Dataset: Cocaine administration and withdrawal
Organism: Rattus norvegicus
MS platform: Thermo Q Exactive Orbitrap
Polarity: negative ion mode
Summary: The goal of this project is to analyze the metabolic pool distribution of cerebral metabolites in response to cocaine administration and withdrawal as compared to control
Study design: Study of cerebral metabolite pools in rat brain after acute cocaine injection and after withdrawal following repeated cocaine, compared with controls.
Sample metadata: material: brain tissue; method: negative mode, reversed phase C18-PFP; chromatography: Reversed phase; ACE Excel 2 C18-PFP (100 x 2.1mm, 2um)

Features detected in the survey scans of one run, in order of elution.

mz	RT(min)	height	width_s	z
241.2	5.01	2.2e5	2	1
491.0	5.01	8.9e4	2	1
837.6	5.01	7.0e4	1	1
815.4	5.01	5.3e4	1	1
279.2	5.03	5.2e4	2	-
223.2	5.04	8.9e4	2	1
243.2	5.05	7.9e5	2	1
269.2	5.06	2.4e5	5	1
316.1	5.06	5.6e4	2	-
221.1	5.07	1.7e6	2	1
277.1	5.08	4.9e5	2	1
197.2	5.08	1.6e5	2	1
255.2	5.08	1.2e5	2	1
317.2	5.08	7.5e4	2	-
327.2	5.08	7.3e4	2	1
249.2	5.10	2.2e5	2	1
241.2	5.12	8.7e4	2	1
317.1	5.13	2.4e5	2	1
659.3	5.13	5.8e4	2	1
271.3	5.14	4.1e5	2	1
295.2	5.14	2.2e5	3	1
635.2	5.14	3.0e5	2	1
657.3	5.14	1.3e5	2	1
391.3	5.16	9.6e4	3	1
267.2	5.16	5.5e4	2	-
223.2	5.16	2.1e6	2	1
112.0	5.16	1.9e5	273	-
494.9	5.16	7.7e4	2	1
247.2	5.17	8.7e6	2	1
211.2	5.17	2.8e5	2	1
292.8	5.17	1.3e5	1	1
199.2	5.18	1.5e6	2	1
661.3	5.18	3.1e5	2	1
683.3	5.18	1.6e5	2	1
330.3	5.18	5.5e4	2	-
397.1	5.20	6.2e4	2	-
261.2	5.22	6.6e4	2	1
225.2	5.22	8.0e6	2	1
265.2	5.22	9.1e4	2	1
451.0	5.22	8.0e4	1	1
